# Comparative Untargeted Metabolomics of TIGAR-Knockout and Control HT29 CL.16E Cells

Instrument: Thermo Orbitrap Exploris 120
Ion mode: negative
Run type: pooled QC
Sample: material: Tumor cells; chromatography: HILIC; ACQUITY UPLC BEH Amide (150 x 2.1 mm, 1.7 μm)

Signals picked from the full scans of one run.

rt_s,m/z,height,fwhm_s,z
340,919.204,2.2e5,3,-
340,932.273,2.0e5,2,-
340,849.085,1.8e5,3,-
340,516.126,1.7e5,3,-
340,393.107,1.6e5,4,-
340,450.091,1.5e5,3,-
340,548.073,1.3e5,3,-
340,633.156,6.7e5,2,1
340,432.049,6.4e5,2,1
340,698.986,6.4e5,3,1
340,956.088,6.0e5,2,1
340,731.135,5.9e5,3,-
340,674.662,4.4e5,2,2
340,512.015,3.2e5,3,-
340,1027.403,2.6e5,2,-
340,616.981,2.5e5,2,-
340,565.109,1.9e5,2,-
340,689.152,1.9e5,2,-
340,890.260,1.8e5,2,-
340,615.213,1.8e5,3,-
340,1017.182,1.6e5,3,1
340,971.246,1.6e5,2,-
340,573.165,1.5e5,2,-
340,597.182,1.5e5,2,-
340,676.167,1.2e5,3,-
341,546.111,4.8e5,2,-
341,939.350,4.1e5,2,-
341,417.561,4.1e5,2,-
341,575.198,3.6e5,2,-
341,657.004,3.6e5,2,-
341,988.235,3.3e5,2,-
341,523.123,3.0e5,3,-
341,769.118,2.0e5,2,-
341,649.130,1.8e5,2,-
341,616.168,1.7e5,3,-
341,1032.080,1.5e5,1,-
341,747.108,1.5e5,3,-
341,724.139,1.4e5,2,-
341,874.083,1.4e5,2,-
341,568.103,1.4e5,2,-
341,445.053,7.3e5,2,1
341,937.197,5.9e5,2,1
341,878.202,4.4e5,2,-
341,1037.327,4.2e5,2,1
341,976.178,3.0e5,2,-
341,680.095,1.7e5,3,-
341,714.960,1.6e5,2,-
341,702.154,1.5e5,2,-
341,643.081,1.2e5,4,-
341,604.101,1.2e5,3,-
341,545.104,1.8e5,3,-
341,621.100,1.3e5,1,-
342,572.009,5.8e5,5,-
342,639.139,3.7e5,3,-
342,900.183,1.5e5,3,-
342,587.981,1.3e5,4,-
342,695.137,1.3e5,2,-
342,469.026,2.2e5,2,-
342,671.950,2.5e5,3,1
342,769.926,1.2e5,3,-
342,745.980,1.2e5,2,-
343,554.087,4.6e5,3,1
343,855.182,2.0e5,2,1
343,791.908,1.5e5,3,-
343,541.117,1.4e5,3,-
343,604.069,1.2e5,2,-
343,426.045,1.1e5,3,-
343,470.010,4.0e5,2,1
343,476.044,2.2e5,3,1
343,418.029,1.6e5,4,1
343,441.985,1.5e5,5,1
345,512.823,4.4e5,5,1
345,436.828,3.8e5,6,-
345,592.022,2.7e5,3,1
345,534.805,2.1e5,6,-
345,555.065,1.9e5,3,1
345,474.812,2.5e5,6,1
345,434.865,1.4e5,13,-
345,753.198,1.2e5,3,1
346,563.123,5.1e5,6,-
347,594.038,6.4e5,3,-
347,523.999,4.6e5,4,1
347,643.958,3.3e5,4,-
347,394.846,2.7e5,11,-
347,565.955,2.2e5,4,-
347,645.920,2.2e5,3,1
347,853.051,1.9e5,3,1
347,436.802,1.6e5,6,1
347,490.997,1.3e5,4,-
347,743.898,1.1e5,3,-
347,466.002,4.5e5,4,1
347,876.239,1.3e5,4,1
347,447.989,1.1e5,3,1
347,778.262,5.0e5,4,1
347,545.980,4.8e5,4,1
347,448.006,2.7e5,5,1
348,452.000,1.6e5,3,-
348,471.904,1.2e5,3,-
349,503.999,2.9e5,5,1
349,399.924,4.6e5,5,1
349,534.568,4.5e5,8,2
349,686.051,1.7e5,3,1
349,439.017,1.2e5,4,-
350,416.966,6.4e5,3,1
350,533.032,6.1e5,2,1
350,458.922,2.2e5,3,1
350,478.921,2.1e5,3,1
350,415.005,1.9e5,3,1
350,476.958,1.9e5,3,-
350,496.932,1.9e5,3,-
350,476.933,1.7e5,3,1
350,535.046,1.3e5,2,-
350,396.939,1.3e5,4,-
350,406.542,1.3e5,4,2
350,592.023,1.1e5,3,-
350,565.048,3.3e5,5,1
350,611.116,2.3e5,4,-
350,430.945,2.3e5,2,-
350,486.131,1.2e5,11,1
350,636.048,2.7e5,3,1
351,677.113,4.8e5,3,1
351,424.989,4.5e5,4,-
351,408.957,1.3e5,3,-
351,625.076,1.6e5,15,1
352,610.084,7.4e5,16,-
352,442.017,2.0e5,4,1
352,425.080,1.7e5,4,-
352,470.987,1.4e5,3,1
352,640.140,1.4e5,2,1
352,458.151,1.2e5,3,-
353,485.972,4.4e5,4,1
353,462.961,1.7e5,3,1
353,444.951,1.4e5,3,1
353,522.956,2.7e5,3,-
353,524.917,1.3e5,3,-
353,502.920,1.2e5,3,1
353,542.928,4.8e5,3,1
353,424.977,2.4e5,3,-
353,442.974,2.0e5,3,1
353,558.949,1.6e5,3,1
353,434.813,1.6e5,12,-
353,507.941,1.3e5,4,1
353,500.972,1.2e5,3,-
354,440.089,1.3e5,6,1
354,652.171,7.3e5,3,1
354,625.124,2.1e5,3,1
355,686.041,2.8e5,3,1
356,441.033,7.2e5,4,1
356,423.022,3.4e5,3,1
356,899.255,1.4e5,2,1
356,764.050,6.4e5,3,-
356,862.026,4.9e5,2,-
356,518.984,3.2e5,3,1
356,960.003,1.9e5,2,1
356,780.023,1.1e5,2,-
357,554.123,2.9e5,3,1
357,600.928,2.2e5,3,-
357,401.015,1.3e5,3,-
357,638.155,4.2e5,3,1
357,602.230,1.3e5,2,-
357,545.957,1.2e5,2,-
358,787.023,2.1e5,4,-
358,557.048,2.0e5,3,-
358,410.204,1.4e5,29,-
358,547.146,1.3e5,3,-
358,650.596,2.7e5,3,-
358,863.020,2.6e5,4,-
358,495.957,2.3e5,6,-
358,674.059,2.2e5,4,-
358,705.020,1.5e5,2,-
358,428.215,1.4e5,3,-
358,693.039,1.2e5,3,-
358,749.072,1.1e5,4,-
359,667.563,5.6e5,2,1
359,688.091,2.5e5,3,1
359,665.062,2.3e5,3,-
359,995.669,2.2e5,2,2
359,773.196,1.9e5,3,-
359,1005.660,1.6e5,3,-
359,534.568,1.4e5,4,-
359,517.926,1.4e5,3,-
359,1043.157,1.3e5,2,-
359,538.022,1.3e5,3,-
359,707.015,1.2e5,2,-
359,689.046,7.2e5,3,1
359,489.993,6.9e5,3,-
359,566.124,5.0e5,4,1
359,511.963,4.8e5,3,1
359,515.101,3.4e5,4,1
359,945.178,3.1e5,2,2
359,640.104,2.7e5,3,-
359,639.104,2.5e5,3,2
359,1026.189,2.4e5,2,-
359,917.220,2.3e5,2,-
359,974.139,2.0e5,2,1
359,592.103,1.7e5,3,-
359,789.020,1.6e5,4,-
359,675.054,1.5e5,3,-
359,653.098,1.4e5,4,-
359,748.079,1.3e5,4,-
359,548.239,1.2e5,7,-
359,737.081,1.1e5,3,-
359,966.209,6.0e5,2,2
359,1015.197,4.2e5,3,1
359,994.167,3.1e5,2,2
359,482.103,2.9e5,4,-
359,1016.699,2.0e5,3,-
359,864.016,1.7e5,3,1
359,565.092,1.4e5,6,-
359,449.160,1.2e5,4,-
360,655.107,4.7e5,5,1
360,751.077,3.7e5,4,1
360,995.167,3.0e5,3,1
360,562.091,2.8e5,6,-
360,688.594,2.3e5,2,1
360,699.084,2.0e5,3,2
360,977.199,1.8e5,3,2
360,518.102,1.7e5,4,-
360,1023.126,1.7e5,2,-
360,871.184,1.6e5,4,-
360,788.021,1.5e5,4,-
360,431.149,1.4e5,4,-
360,711.073,1.4e5,4,-
360,627.140,1.1e5,6,-
360,747.077,2.9e5,4,-
360,807.098,1.5e5,5,-
360,1026.690,1.3e5,3,-
360,829.079,3.6e5,5,-
360,418.005,3.3e5,4,-
360,399.995,2.2e5,4,-
360,437.204,1.1e5,26,-
361,851.061,1.6e5,5,-
361,439.085,1.5e5,3,-
361,430.165,1.2e5,25,-
362,597.511,1.6e5,2,2
362,618.539,3.1e5,2,1
362,663.890,2.8e5,3,-
362,580.541,1.8e5,3,2
362,649.916,1.7e5,3,-
362,883.023,1.4e5,2,2
362,660.882,1.3e5,3,-
362,834.034,2.4e5,3,-
362,656.886,2.1e5,3,-
362,636.927,1.9e5,3,2
363,629.970,4.0e5,3,-
363,823.049,3.2e5,2,2
363,641.914,3.0e5,3,-
363,626.435,2.5e5,3,-
363,509.950,2.2e5,3,-
363,605.937,1.5e5,3,-
363,901.408,1.2e5,2,2
363,547.435,1.1e5,2,2
363,562.906,6.1e5,4,1
363,1012.984,4.2e5,3,1
363,490.997,3.0e5,4,1
363,508.995,2.4e5,3,-
363,852.419,1.9e5,2,2
363,561.908,1.8e5,3,-
363,849.418,1.6e5,2,-
363,789.446,1.4e5,2,-
363,796.931,1.3e5,1,2
363,595.925,1.3e5,2,-
363,464.985,1.1e5,3,-
363,538.948,6.7e5,2,2
363,841.430,6.3e5,2,2
363,587.978,6.1e5,4,1
363,543.434,4.3e5,3,1
363,587.938,4.0e5,3,2
363,565.912,3.3e5,4,1
363,647.980,3.2e5,4,1
363,745.893,2.5e5,3,-
363,803.431,2.4e5,2,2
363,645.924,2.3e5,3,-
363,830.444,2.3e5,3,2
363,601.916,2.2e5,4,-
363,1045.939,2.2e5,2,1
363,592.947,2.2e5,2,-
363,890.419,2.0e5,2,2
363,586.942,2.0e5,2,-
363,583.965,1.9e5,3,-
363,834.537,1.8e5,3,2
363,524.962,1.6e5,2,-
363,800.431,1.4e5,2,-
363,685.904,1.4e5,3,-
363,584.937,1.3e5,2,-
364,623.946,5.9e5,3,1
364,607.924,5.4e5,3,1
364,535.947,4.2e5,3,2
364,539.948,3.2e5,3,2
364,563.934,2.4e5,4,-
364,567.938,2.3e5,3,-
364,561.946,2.2e5,3,-
364,585.947,1.8e5,3,-
364,408.011,1.6e5,3,-
364,546.936,1.6e5,3,-
364,701.924,1.1e5,3,-
364,532.447,3.1e5,3,2
364,576.920,2.2e5,4,-
364,583.916,1.9e5,3,-
364,568.940,1.8e5,2,-
364,630.974,1.7e5,3,-
364,577.157,1.3e5,3,-
365,872.988,3.3e5,2,2
365,830.983,3.2e5,2,-
365,906.977,3.1e5,2,1
365,668.479,3.0e5,2,2
365,884.474,2.9e5,1,2
365,630.480,1.3e5,2,-
365,631.970,1.2e5,2,-
365,733.005,5.9e5,3,1
365,787.030,5.3e5,3,1
365,727.001,4.4e5,3,1
365,741.977,4.0e5,3,1
365,760.013,2.4e5,2,1
365,975.507,1.9e5,2,-
365,748.977,1.7e5,3,-
365,840.560,1.4e5,2,2
365,794.210,7.1e5,5,1
365,700.039,5.5e5,2,2
365,802.557,5.2e5,2,2
365,791.571,5.0e5,2,2
365,970.097,4.8e5,3,-
365,711.524,4.3e5,2,1
365,910.069,2.8e5,2,-
365,851.546,2.6e5,1,2
365,943.079,2.6e5,2,-
365,745.971,2.5e5,3,-
365,932.092,2.5e5,2,-
365,757.079,1.7e5,4,-
365,965.021,1.3e5,2,-
365,478.945,1.1e5,5,-
366,883.105,5.0e5,2,2
366,916.070,5.0e5,3,1
366,894.590,2.9e5,2,-
366,1034.610,1.4e5,2,2
366,932.041,1.2e5,4,-
366,812.674,4.7e5,3,2
366,977.274,3.6e5,4,1
366,953.195,3.5e5,3,1
366,985.623,3.0e5,2,2
366,974.637,2.8e5,2,2
366,925.042,2.7e5,3,1
366,850.677,2.5e5,2,-
366,759.143,2.1e5,2,-
366,565.157,1.8e5,4,1
366,1033.742,1.4e5,2,-
366,464.104,1.2e5,5,-
366,594.196,6.3e5,4,1
366,904.206,6.1e5,3,2
366,801.688,6.0e5,3,2
366,618.622,5.1e5,3,2
366,721.141,3.8e5,3,2
366,893.222,3.3e5,3,2
366,861.661,2.2e5,3,2
366,584.167,2.2e5,4,-
366,1044.727,2.1e5,4,2
366,942.209,1.9e5,3,-
366,960.328,1.9e5,4,-
366,953.697,1.9e5,4,2
366,586.141,1.6e5,3,-
366,793.257,1.5e5,4,-
366,527.089,1.5e5,3,-
366,736.205,1.5e5,3,-
366,608.212,1.4e5,4,-
366,976.322,1.3e5,2,-
367,753.238,5.8e5,4,1
367,777.262,5.1e5,4,1
367,553.139,4.4e5,5,1
367,668.214,4.3e5,4,1
367,995.739,3.5e5,3,2
367,809.233,3.2e5,5,-
367,461.112,2.9e5,5,-
367,796.247,2.4e5,5,-
367,984.753,1.8e5,3,-
367,915.200,1.4e5,2,-
367,1010.310,5.0e5,4,1
367,626.168,3.6e5,5,1
367,936.305,3.6e5,3,1
367,613.178,3.1e5,5,-
367,672.182,3.1e5,4,1
367,1034.279,1.4e5,5,-
367,632.173,1.4e5,5,-
367,767.233,1.4e5,4,1
367,979.310,1.4e5,4,-
367,849.226,1.2e5,5,-
367,815.238,1.2e5,3,-
367,570.174,5.0e5,5,-
367,668.150,2.9e5,7,-
367,851.277,2.0e5,4,-
367,511.100,1.3e5,5,-
367,407.999,1.1e5,5,-
368,485.148,1.9e5,5,-
368,992.299,1.7e5,5,1
368,449.107,1.1e5,5,-
368,927.210,4.2e5,6,-
368,851.218,2.2e5,6,1
368,521.079,1.5e5,6,-
368,744.144,5.4e5,7,-
369,618.097,5.9e5,3,1
369,801.162,1.8e5,3,-
